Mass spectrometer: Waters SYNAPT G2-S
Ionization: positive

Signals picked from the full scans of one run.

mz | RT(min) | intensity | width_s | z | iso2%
798.982 | 9.71 | 4.7e2 | 5 | - | -
655.977 | 9.71 | 4.7e2 | 7 | - | -
140.987 | 9.71 | 4.6e2 | 8 | - | -
489.972 | 9.71 | 4.5e2 | 8 | - | -
211.009 | 9.71 | 4.3e2 | 11 | - | -
128.025 | 9.71 | 4.3e2 | 10 | - | -
212.021 | 9.71 | 4.0e2 | 7 | - | -
134.993 | 9.71 | 4.0e2 | 8 | - | -
101.008 | 9.72 | 2.1e3 | 26 | - | -
125.026 | 9.72 | 1.9e3 | 26 | - | -
167.035 | 9.72 | 1.4e3 | 9 | - | -
257.014 | 9.72 | 1.3e3 | 25 | - | -
215.003 | 9.72 | 1.0e3 | 7 | - | -
682.493 | 9.72 | 8.4e2 | 7 | 2 | -
756.953 | 9.72 | 5.3e2 | 19 | - | -
214.036 | 9.72 | 5.0e2 | 23 | - | -
621.528 | 9.72 | 4.2e2 | 9 | - | -
114.066 | 9.76 | 1.2e3 | 19 | - | -
260.171 | 9.76 | 1.1e3 | 8 | - | -
212.040 | 9.76 | 7.8e2 | 11 | - | -
205.154 | 9.76 | 4.0e2 | 8 | - | -
171.030 | 9.78 | 1.1e3 | 24 | - | -
506.009 | 9.78 | 5.5e2 | 6 | - | -
477.986 | 9.79 | 9.5e2 | 14 | - | -
489.032 | 9.79 | 7.4e2 | 15 | - | -
445.984 | 9.81 | 9.5e2 | 13 | - | -
258.025 | 9.81 | 7.2e2 | 14 | - | -
634.973 | 9.81 | 4.8e2 | 14 | - | -
658.979 | 9.83 | 5.1e2 | 13 | - | -
691.988 | 9.83 | 5.0e2 | 11 | - | -
245.123 | 9.83 | 4.9e2 | 9 | - | -
505.125 | 9.83 | 4.7e2 | 7 | - | -
311.102 | 9.84 | 1.2e3 | 4 | - | -
184.073 | 9.84 | 7.9e2 | 13 | - | -
290.145 | 9.86 | 1.2e3 | 10 | - | -
633.004 | 9.86 | 5.9e2 | 4 | - | -
195.025 | 9.88 | 6.7e2 | 14 | - | -
838.947 | 9.88 | 5.2e2 | 14 | - | -
510.988 | 9.90 | 5.0e2 | 15 | - | -
249.071 | 9.90 | 4.8e2 | 7 | - | -
143.037 | 9.93 | 5.6e2 | 12 | - | -
511.990 | 9.93 | 4.5e2 | 14 | - | -
152.019 | 9.95 | 5.6e2 | 24 | - | -
359.018 | 9.95 | 4.7e2 | 7 | - | -
695.336 | 9.95 | 4.1e2 | 11 | - | -
126.022 | 9.98 | 1.7e3 | 18 | - | -
161.980 | 9.98 | 1.6e3 | 31 | - | -
298.992 | 9.98 | 1.2e3 | 16 | 1 | -
206.990 | 9.98 | 7.5e2 | 20 | - | -
294.969 | 9.98 | 6.4e2 | 22 | - | -
548.943 | 9.98 | 6.3e2 | 7 | - | -
138.964 | 9.98 | 5.3e2 | 19 | - | -
120.954 | 9.98 | 5.1e2 | 15 | - | -
180.975 | 9.99 | 1.3e3 | 41 | - | -
225.009 | 9.99 | 1.1e3 | 9 | - | -
450.980 | 9.99 | 8.6e2 | 11 | 1 | 34
624.951 | 9.99 | 7.4e2 | 20 | - | -
297.008 | 9.99 | 6.6e2 | 18 | - | -
144.138 | 9.99 | 6.5e2 | 20 | - | -
103.006 | 9.99 | 4.5e2 | 29 | - | -
222.985 | 9.99 | 4.2e2 | 8 | - | -
738.155 | 9.99 | 4.1e2 | 6 | - | -
334.950 | 10.01 | 9.9e2 | 14 | 1 | -
208.969 | 10.01 | 5.2e2 | 20 | - | -
403.155 | 10.01 | 4.8e2 | 14 | - | -
262.139 | 10.03 | 1.5e3 | 10 | - | -
250.980 | 10.03 | 1.0e3 | 21 | - | -
432.925 | 10.03 | 6.6e2 | 15 | - | -
143.969 | 10.03 | 4.5e2 | 8 | - | -
252.134 | 10.04 | 1.0e3 | 13 | - | -
737.156 | 10.04 | 9.3e2 | 11 | 1 | 45
373.012 | 10.04 | 5.8e2 | 7 | - | -
429.111 | 10.06 | 1.2e3 | 16 | - | -
643.106 | 10.06 | 7.0e2 | 10 | 1 | 34
666.242 | 10.06 | 5.8e2 | 8 | - | -
315.084 | 10.06 | 4.9e2 | 10 | - | -
334.962 | 10.06 | 4.4e2 | 24 | - | -
126.091 | 10.06 | 4.1e2 | 14 | - | -
430.196 | 10.08 | 8.0e2 | 6 | - | -
241.103 | 10.08 | 7.5e2 | 14 | - | -
237.122 | 10.08 | 4.3e2 | 10 | - | -
715.185 | 10.08 | 4.3e2 | 9 | - | -
146.081 | 10.08 | 4.1e2 | 8 | - | -
260.196 | 10.10 | 9.5e2 | 11 | 1 | -
110.060 | 10.10 | 7.8e2 | 11 | - | -
832.232 | 10.10 | 5.0e2 | 7 | - | -
164.107 | 10.10 | 4.8e2 | 8 | - | -
180.102 | 10.10 | 4.7e2 | 11 | - | -
193.133 | 10.10 | 4.2e2 | 7 | - | -
171.027 | 10.10 | 4.0e2 | 18 | - | -
684.202 | 10.11 | 5.9e2 | 14 | - | -
686.258 | 10.11 | 5.6e2 | 8 | - | -
256.118 | 10.11 | 5.0e2 | 16 | - | -
525.162 | 10.11 | 4.6e2 | 5 | 1 | -
212.128 | 10.11 | 4.3e2 | 12 | - | -
228.124 | 10.11 | 4.2e2 | 7 | - | -
147.113 | 10.13 | 1.8e3 | 13 | - | -
347.120 | 10.13 | 7.4e2 | 15 | - | -
320.163 | 10.13 | 4.9e2 | 13 | - | -
156.066 | 10.13 | 4.6e2 | 14 | - | -
373.243 | 10.15 | 1.7e3 | 12 | 1 | -
343.123 | 10.15 | 1.2e3 | 7 | - | -
131.089 | 10.15 | 1.1e3 | 19 | - | -
145.050 | 10.15 | 6.6e2 | 5 | - | -
163.060 | 10.16 | 1.9e3 | 9 | - | -
787.173 | 10.16 | 1.3e3 | 9 | 1 | 28
598.279 | 10.16 | 4.7e2 | 6 | 2 | -
685.200 | 10.16 | 4.1e2 | 12 | - | -
430.199 | 10.18 | 1.3e3 | 6 | 2 | -
209.128 | 10.18 | 6.3e2 | 18 | - | -
813.333 | 10.18 | 6.1e2 | 6 | - | -
389.131 | 10.18 | 6.0e2 | 10 | - | -
690.199 | 10.18 | 4.2e2 | 5 | - | -
171.149 | 10.20 | 1.6e3 | 11 | - | -
331.147 | 10.20 | 1.5e3 | 13 | 1 | -
361.109 | 10.20 | 9.0e2 | 9 | 1 | 21
215.016 | 10.20 | 5.4e2 | 9 | - | -
758.218 | 10.20 | 5.1e2 | 28 | - | -
246.133 | 10.22 | 1.3e3 | 13 | - | -
299.149 | 10.22 | 7.9e2 | 13 | - | -
617.237 | 10.22 | 5.9e2 | 10 | - | -
159.112 | 10.22 | 5.2e2 | 8 | - | -
350.935 | 10.22 | 4.2e2 | 17 | - | -
114.091 | 10.22 | 4.2e2 | 8 | - | -
560.267 | 10.26 | 5.1e2 | 8 | 1 | -
143.030 | 10.28 | 1.5e3 | 18 | - | -
276.035 | 10.28 | 4.3e2 | 10 | - | -
275.037 | 10.30 | 1.0e3 | 11 | - | -
128.623 | 10.35 | 6.1e2 | 18 | - | -
144.031 | 10.35 | 4.2e2 | 8 | - | -
279.093 | 10.36 | 8.3e2 | 19 | 1 | -
302.243 | 10.38 | 1.8e3 | 21 | - | -
180.985 | 10.45 | 6.3e2 | 11 | - | -
171.149 | 10.51 | 7.1e2 | 13 | - | -
229.154 | 10.51 | 4.5e2 | 9 | - | -
179.128 | 10.53 | 9.1e2 | 9 | 2 | -
375.223 | 10.53 | 7.9e2 | 8 | 1 | -
218.930 | 10.53 | 7.0e2 | 62 | - | -
130.122 | 10.58 | 4.3e2 | 11 | - | -
435.208 | 10.58 | 4.2e2 | 5 | 2 | -
726.831 | 10.60 | 6.2e2 | 11 | 2 | -
832.239 | 10.60 | 4.0e2 | 18 | - | -
369.249 | 10.63 | 1.5e3 | 12 | - | -
176.148 | 10.65 | 5.7e2 | 13 | - | -
185.128 | 10.65 | 4.2e2 | 13 | - | -
316.907 | 10.65 | 4.1e2 | 17 | - | -
605.276 | 10.67 | 1.2e3 | 10 | 2 | -
758.218 | 10.67 | 5.7e2 | 20 | - | -
255.105 | 10.69 | 5.0e2 | 23 | - | -
484.275 | 10.69 | 4.1e2 | 10 | - | -
242.642 | 10.70 | 7.6e2 | 12 | - | -
755.338 | 10.80 | 5.2e2 | 9 | 2 | -
124.087 | 10.90 | 4.9e2 | 35 | - | -
306.306 | 10.92 | 4.6e2 | 49 | - | -
227.110 | 10.95 | 4.7e2 | 29 | - | -
578.264 | 10.97 | 6.0e2 | 13 | - | -
758.228 | 10.99 | 4.5e2 | 11 | - | -
312.982 | 11.05 | 4.5e2 | 8 | - | -
578.766 | 11.07 | 4.5e2 | 10 | - | -
206.045 | 11.14 | 6.4e2 | 38 | - | -
759.221 | 11.15 | 4.6e2 | 27 | - | -
189.160 | 11.21 | 5.7e2 | 11 | - | -
227.111 | 11.26 | 4.3e2 | 64 | - | -
684.200 | 11.27 | 5.3e2 | 15 | - | -
299.149 | 11.29 | 1.5e3 | 99 | 1 | -
288.227 | 11.29 | 6.7e2 | 12 | - | -
255.135 | 11.29 | 4.5e2 | 14 | - | -
283.128 | 11.29 | 4.1e2 | 14 | - | -
471.217 | 11.32 | 1.7e3 | 12 | 1 | -
428.200 | 11.32 | 4.0e2 | 7 | 2 | -
126.055 | 11.34 | 1.1e3 | 111 | - | -
468.077 | 11.35 | 5.4e2 | 9 | - | -
487.158 | 11.35 | 4.1e2 | 11 | - | -
832.239 | 11.35 | 4.0e2 | 8 | - | -
846.307 | 11.39 | 1.1e3 | 7 | 1 | -
156.065 | 11.46 | 5.0e2 | 27 | - | -
210.114 | 11.47 | 4.4e2 | 14 | - | -
685.200 | 11.49 | 4.1e2 | 13 | - | -
325.160 | 11.54 | 6.9e2 | 16 | 1 | -
401.120 | 11.59 | 6.0e2 | 27 | - | -
313.139 | 11.61 | 5.0e2 | 11 | - | -
210.112 | 11.61 | 4.7e2 | 22 | - | -
284.331 | 11.62 | 1.4e3 | 67 | - | -
334.337 | 11.62 | 1.1e3 | 115 | - | -
315.083 | 11.64 | 1.1e3 | 23 | - | -
299.110 | 11.64 | 1.0e3 | 43 | 1 | -
253.154 | 11.67 | 4.8e2 | 11 | - | -
283.128 | 11.69 | 4.7e2 | 44 | - | -
401.123 | 11.69 | 4.5e2 | 6 | - | -
793.372 | 11.71 | 7.0e2 | 9 | - | -
385.146 | 11.73 | 4.8e2 | 33 | - | -
101.007 | 11.74 | 4.5e2 | 10 | - | -
161.980 | 11.78 | 6.3e2 | 77 | - | -
801.873 | 11.78 | 4.1e2 | 11 | - | -
240.268 | 11.79 | 9.3e2 | 25 | 1 | -
236.149 | 11.81 | 1.3e3 | 89 | 1 | -
684.198 | 11.89 | 4.3e2 | 29 | - | -
758.218 | 11.93 | 4.5e2 | 52 | - | -
401.119 | 12.05 | 5.2e2 | 17 | - | -
115.334 | 12.13 | 4.6e2 | 9 | - | -
115.329 | 12.16 | 1.5e3 | 6 | - | -
115.513 | 12.16 | 8.2e2 | 5 | - | -
115.421 | 12.16 | 7.1e2 | 8 | - | -
182.209 | 12.16 | 6.5e2 | 14 | - | -
182.049 | 12.16 | 5.4e2 | 7 | - | -
115.307 | 12.16 | 4.8e2 | 9 | - | -
115.363 | 12.18 | 1.1e3 | 7 | - | -
182.120 | 12.18 | 9.3e2 | 11 | - | -
182.242 | 12.18 | 8.8e2 | 9 | - | -
115.292 | 12.18 | 7.9e2 | 8 | - | -
115.317 | 12.18 | 7.0e2 | 8 | - | -
115.388 | 12.18 | 6.7e2 | 6 | - | -
115.378 | 12.18 | 5.7e2 | 19 | - | -
115.459 | 12.18 | 5.6e2 | 15 | - | -
115.432 | 12.19 | 1.0e3 | 4 | - | -
115.807 | 12.19 | 8.8e2 | 4 | - | -
182.151 | 12.19 | 8.5e2 | 8 | - | -
487.210 | 12.19 | 8.3e2 | 13 | - | -
115.857 | 12.19 | 8.1e2 | 13 | - | -
115.349 | 12.19 | 6.7e2 | 16 | - | -
115.358 | 12.19 | 6.4e2 | 17 | - | -
115.282 | 12.19 | 6.3e2 | 8 | - | -
182.287 | 12.19 | 6.3e2 | 7 | - | -
115.231 | 12.19 | 5.7e2 | 13 | - | -
182.056 | 12.19 | 5.3e2 | 5 | - | -
115.381 | 12.19 | 5.2e2 | 11 | - | -
182.399 | 12.19 | 5.0e2 | 16 | - | -
182.035 | 12.19 | 4.8e2 | 5 | - | -
182.257 | 12.19 | 4.6e2 | 5 | - | -
115.488 | 12.19 | 4.6e2 | 20 | - | -
115.403 | 12.19 | 4.3e2 | 25 | - | -
115.925 | 12.19 | 4.1e2 | 18 | - | -
182.809 | 12.19 | 4.1e2 | 15 | - | -
182.683 | 12.21 | 8.0e2 | 20 | - | -
115.302 | 12.21 | 7.8e2 | 7 | - | -
115.374 | 12.21 | 7.6e2 | 7 | - | -
115.830 | 12.21 | 7.5e2 | 14 | - | -
115.266 | 12.21 | 6.9e2 | 7 | - | -
182.539 | 12.21 | 6.8e2 | 5 | - | -
182.194 | 12.21 | 6.5e2 | 15 | - | -
115.323 | 12.21 | 5.8e2 | 11 | - | -
182.144 | 12.21 | 5.7e2 | 18 | - | -
115.409 | 12.21 | 5.7e2 | 5 | - | -
115.385 | 12.21 | 5.7e2 | 11 | - | -
115.717 | 12.21 | 5.2e2 | 9 | - | -
182.853 | 12.21 | 4.1e2 | 8 | - | -
182.083 | 12.23 | 8.8e2 | 13 | - | -
115.730 | 12.23 | 8.4e2 | 4 | - | -
115.812 | 12.23 | 8.2e2 | 18 | - | -
182.661 | 12.23 | 8.2e2 | 8 | - | -
182.818 | 12.23 | 8.1e2 | 14 | - | -
182.641 | 12.23 | 6.6e2 | 9 | - | -
182.158 | 12.23 | 6.5e2 | 12 | - | -
115.696 | 12.23 | 6.5e2 | 4 | - | -
182.136 | 12.23 | 6.3e2 | 9 | - | -
115.963 | 12.23 | 5.8e2 | 11 | - | -
182.567 | 12.23 | 5.7e2 | 13 | - | -
182.267 | 12.23 | 5.4e2 | 10 | - | -
182.293 | 12.23 | 5.3e2 | 7 | - | -
182.200 | 12.23 | 4.6e2 | 11 | - | -
182.175 | 12.23 | 4.4e2 | 19 | - | -
115.880 | 12.25 | 9.8e2 | 6 | - | -
115.337 | 12.25 | 9.4e2 | 13 | - | -
182.694 | 12.25 | 9.4e2 | 15 | - | -
182.667 | 12.25 | 9.4e2 | 5 | - | -
182.615 | 12.25 | 8.1e2 | 5 | - | -
115.874 | 12.25 | 7.6e2 | 21 | - | -
182.252 | 12.25 | 6.9e2 | 10 | - | -
115.723 | 12.25 | 6.7e2 | 20 | - | -
115.847 | 12.25 | 6.1e2 | 17 | - | -
182.549 | 12.25 | 5.6e2 | 7 | - | -
115.778 | 12.25 | 5.1e2 | 6 | - | -
115.217 | 12.25 | 5.0e2 | 10 | - | -
182.861 | 12.25 | 4.7e2 | 10 | - | -
115.979 | 12.25 | 4.5e2 | 9 | - | -
182.065 | 12.25 | 4.4e2 | 26 | - | -
182.322 | 12.25 | 4.1e2 | 10 | - | -
115.704 | 12.25 | 4.1e2 | 13 | - | -
115.744 | 12.26 | 1.1e3 | 9 | - | -
182.733 | 12.26 | 1.1e3 | 8 | - | -
115.756 | 12.26 | 1.0e3 | 5 | - | -
182.716 | 12.26 | 9.7e2 | 9 | - | -
182.744 | 12.26 | 9.0e2 | 13 | - | -
115.867 | 12.26 | 8.2e2 | 22 | - | -
115.712 | 12.26 | 8.0e2 | 8 | - | -
182.905 | 12.26 | 7.2e2 | 7 | - | -
182.706 | 12.26 | 7.2e2 | 13 | - | -
182.870 | 12.26 | 6.9e2 | 13 | - | -
115.369 | 12.26 | 6.8e2 | 13 | - | -
182.182 | 12.26 | 5.9e2 | 10 | - | -
182.651 | 12.26 | 5.6e2 | 7 | - | -
115.399 | 12.26 | 5.5e2 | 6 | - | -
115.991 | 12.26 | 5.0e2 | 20 | - | -
115.938 | 12.26 | 4.4e2 | 8 | - | -
182.835 | 12.28 | 1.1e3 | 7 | - | -
115.688 | 12.28 | 9.6e2 | 7 | - | -
182.752 | 12.28 | 8.6e2 | 14 | - | -
115.393 | 12.28 | 7.6e2 | 11 | - | -
182.233 | 12.28 | 7.3e2 | 25 | - | -
182.801 | 12.28 | 6.1e2 | 11 | - | -
182.580 | 12.28 | 5.9e2 | 16 | - | -
115.626 | 12.28 | 5.5e2 | 8 | - | -
182.366 | 12.28 | 4.5e2 | 7 | - | -
182.899 | 12.28 | 4.5e2 | 11 | - | -
182.497 | 12.28 | 4.3e2 | 11 | - | -
182.968 | 12.28 | 4.1e2 | 15 | - | -
182.986 | 12.28 | 4.0e2 | 19 | - | -
182.690 | 12.30 | 9.6e2 | 17 | 3 | -
115.794 | 12.30 | 8.5e2 | 9 | - | -
115.698 | 12.30 | 7.4e2 | 7 | - | -
182.094 | 12.30 | 6.2e2 | 9 | - | -
115.455 | 12.30 | 5.2e2 | 7 | - | -
182.179 | 12.30 | 4.4e2 | 9 | - | -
182.517 | 12.30 | 4.1e2 | 13 | - | -
115.815 | 12.31 | 1.2e3 | 7 | - | -
115.838 | 12.31 | 1.1e3 | 9 | - | -
115.801 | 12.31 | 1.1e3 | 8 | - | -
115.278 | 12.31 | 8.8e2 | 11 | - | -
182.766 | 12.31 | 8.5e2 | 13 | - | -
182.936 | 12.31 | 7.4e2 | 9 | - | -
115.861 | 12.31 | 7.4e2 | 19 | - | -
115.645 | 12.31 | 6.8e2 | 20 | - | -
182.608 | 12.31 | 6.7e2 | 22 | - | -
182.162 | 12.31 | 6.4e2 | 11 | - | -
115.734 | 12.31 | 6.3e2 | 20 | - | -
180.607 | 12.31 | 5.5e2 | 14 | - | -
115.666 | 12.31 | 5.4e2 | 10 | - | -
182.629 | 12.31 | 5.3e2 | 16 | - | -
182.589 | 12.31 | 4.2e2 | 7 | - | -
115.928 | 12.31 | 4.1e2 | 14 | - | -
115.760 | 12.33 | 9.6e2 | 21 | - | -
115.773 | 12.33 | 9.2e2 | 14 | - | -
182.675 | 12.33 | 6.5e2 | 14 | - | -
115.708 | 12.33 | 6.5e2 | 21 | - | -
115.417 | 12.33 | 6.0e2 | 18 | - | -
118.332 | 12.33 | 5.6e2 | 13 | - | -
182.114 | 12.33 | 4.0e2 | 11 | - | -
115.683 | 12.35 | 8.1e2 | 18 | - | -
182.785 | 12.35 | 8.1e2 | 30 | - | -
182.612 | 12.35 | 7.7e2 | 8 | - | -
182.926 | 12.35 | 6.2e2 | 19 | - | -
114.166 | 12.35 | 5.5e2 | 19 | - | -
115.530 | 12.35 | 4.2e2 | 15 | - | -
182.776 | 12.37 | 8.4e2 | 11 | - | -
180.601 | 12.37 | 7.2e2 | 15 | - | -
180.490 | 12.37 | 6.3e2 | 8 | - | -
180.454 | 12.37 | 5.8e2 | 13 | - | -
114.161 | 12.37 | 5.5e2 | 8 | - | -
115.949 | 12.37 | 5.4e2 | 9 | - | -
182.119 | 12.37 | 5.2e2 | 13 | - | -
115.552 | 12.37 | 4.2e2 | 11 | - | -
114.266 | 12.37 | 4.1e2 | 18 | - | -
182.506 | 12.37 | 4.1e2 | 9 | - | -
115.692 | 12.39 | 1.0e3 | 9 | - | -
182.710 | 12.39 | 8.4e2 | 11 | - | -
182.655 | 12.39 | 7.5e2 | 11 | - | -
115.822 | 12.39 | 7.5e2 | 22 | - | -
115.637 | 12.39 | 7.0e2 | 12 | - | -
114.042 | 12.39 | 6.7e2 | 33 | - | -
115.890 | 12.39 | 6.0e2 | 18 | - | -
114.071 | 12.39 | 5.9e2 | 9 | - | -
180.560 | 12.39 | 5.8e2 | 12 | - | -
115.674 | 12.39 | 5.2e2 | 19 | - | -
114.012 | 12.39 | 4.8e2 | 10 | - | -
115.333 | 12.39 | 4.7e2 | 6 | - | -
114.211 | 12.39 | 4.2e2 | 22 | - | -
115.766 | 12.41 | 9.1e2 | 9 | - | -
115.883 | 12.41 | 8.9e2 | 8 | - | -
182.526 | 12.41 | 8.3e2 | 6 | - | -
182.575 | 12.41 | 7.9e2 | 12 | - | -
182.670 | 12.41 | 7.4e2 | 13 | - | -
115.678 | 12.41 | 7.3e2 | 10 | - | -
115.785 | 12.41 | 7.1e2 | 8 | - | -
180.590 | 12.41 | 6.2e2 | 13 | - | -
182.762 | 12.41 | 6.0e2 | 11 | - | -
115.660 | 12.41 | 5.9e2 | 22 | - | -
114.146 | 12.41 | 5.9e2 | 15 | - | -
115.972 | 12.41 | 5.7e2 | 7 | - | -
115.441 | 12.41 | 5.7e2 | 21 | - | -
114.102 | 12.41 | 5.3e2 | 12 | - | -
180.574 | 12.41 | 5.2e2 | 10 | - | -
182.962 | 12.41 | 4.4e2 | 22 | - | -
114.138 | 12.43 | 9.3e2 | 5 | - | -
180.497 | 12.43 | 6.9e2 | 13 | - | -
114.125 | 12.43 | 6.9e2 | 10 | - | -
180.514 | 12.43 | 6.5e2 | 9 | - | -
114.104 | 12.43 | 6.3e2 | 29 | - | -
182.637 | 12.43 | 6.0e2 | 9 | - | -
115.835 | 12.43 | 5.1e2 | 12 | - | -
182.222 | 12.43 | 5.1e2 | 8 | - | -
116.625 | 12.43 | 4.0e2 | 12 | - | -
114.151 | 12.45 | 8.1e2 | 5 | - | -
114.115 | 12.45 | 7.4e2 | 33 | - | -
180.429 | 12.45 | 7.2e2 | 10 | - | -
182.701 | 12.45 | 6.9e2 | 17 | - | -
114.186 | 12.45 | 6.3e2 | 21 | - | -
114.203 | 12.45 | 5.9e2 | 8 | - | -
180.625 | 12.45 | 5.4e2 | 8 | - | -
182.842 | 12.45 | 4.8e2 | 15 | - | -
114.121 | 12.45 | 4.6e2 | 10 | - | -
